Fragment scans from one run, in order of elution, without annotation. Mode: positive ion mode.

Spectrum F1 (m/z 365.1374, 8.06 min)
# MZ, Rel. Int.
185.8941, 69.9
206.0727, 56.1
226.9462, 46.3
227.9535, 36.6
251.1272, 39.8
252.8709, 37.4
260.8661, 37.4
279.8145, 31.7
296.8720, 31.7
348.2492, 26.0
355.2361, 29.3
363.1290, 27.6
363.2806, 32.5
365.1371, 100.0

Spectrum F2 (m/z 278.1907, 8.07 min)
# MZ, Rel. Int.
116.9722, 23.9
117.0711, 56.6
148.8081, 5.3
185.8914, 50.4
219.0175, 18.6
233.1296, 45.1
237.8739, 31.0
242.8389, 36.3
257.0146, 19.5
273.8904, 65.5
278.1929, 100.0

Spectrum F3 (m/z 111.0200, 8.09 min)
# MZ, Rel. Int.
77.9949, 67.1
97.0067, 83.5
99.0125, 78.1
100.0150, 100.0
109.0173, 75.3

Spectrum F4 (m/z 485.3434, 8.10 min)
# MZ, Rel. Int.
99.1174, 12.1
184.8872, 9.9
233.2211, 10.6
255.0551, 9.2
280.8929, 14.2
293.8701, 9.5
342.0115, 13.5
391.7343, 10.2
392.0413, 8.7
392.1004, 7.8
426.3971, 7.8
430.0996, 7.3
436.7837, 11.3
485.3431, 100.0

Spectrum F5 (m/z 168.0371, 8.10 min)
# MZ, Rel. Int.
152.0141, 34.1
168.0345, 100.0

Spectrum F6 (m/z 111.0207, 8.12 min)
# MZ, Rel. Int.
82.0888, 83.8
90.9033, 41.2
92.9523, 86.8
94.8924, 72.1
97.0089, 91.2
99.9564, 51.5
107.0091, 35.3
108.8928, 50.0
109.0194, 100.0

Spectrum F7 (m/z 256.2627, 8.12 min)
# MZ, Rel. Int.
138.9097, 23.7
195.1350, 27.2
216.9308, 20.7
221.2297, 34.9
233.8683, 26.0
252.9167, 34.9
256.2626, 100.0

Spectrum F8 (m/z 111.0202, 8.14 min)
# MZ, Rel. Int.
88.0078, 100.0
97.0070, 61.2
98.0082, 52.2
98.9611, 41.8
99.9464, 16.4
100.0119, 49.2
101.0145, 41.8
106.0167, 56.0
108.8865, 12.7
109.0156, 86.6

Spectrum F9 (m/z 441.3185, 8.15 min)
# MZ, Rel. Int.
82.9466, 13.8
132.9258, 1.2
173.0515, 3.7
229.8092, 6.6
242.8389, 8.9
251.0169, 3.3
252.8818, 8.5
266.9080, 11.6
313.1092, 7.8
326.0085, 8.9
394.2171, 9.9
438.5137, 6.8
439.4962, 7.8
441.3192, 100.0

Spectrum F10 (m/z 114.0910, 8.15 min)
# MZ, Rel. Int.
90.8312, 48.1
114.0910, 100.0

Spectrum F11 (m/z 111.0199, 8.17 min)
# MZ, Rel. Int.
97.0090, 73.2
100.0110, 87.5
109.0152, 100.0

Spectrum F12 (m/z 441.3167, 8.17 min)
# MZ, Rel. Int.
169.1949, 25.2
189.0187, 31.4
201.0694, 18.6
242.8513, 37.6
270.7705, 17.6
284.8180, 23.3
303.8291, 22.9
306.8164, 20.5
313.1409, 19.0
381.3537, 18.1
387.1288, 22.4
400.7924, 18.6
439.2092, 18.1
441.3211, 100.0

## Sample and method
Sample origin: Homo sapiens
Mass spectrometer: maXis
This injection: extract: ethanol-water (1:1); method: C18 reverse phase, ESI positive, maXis; material: skin swab; clinical group: healthy
Data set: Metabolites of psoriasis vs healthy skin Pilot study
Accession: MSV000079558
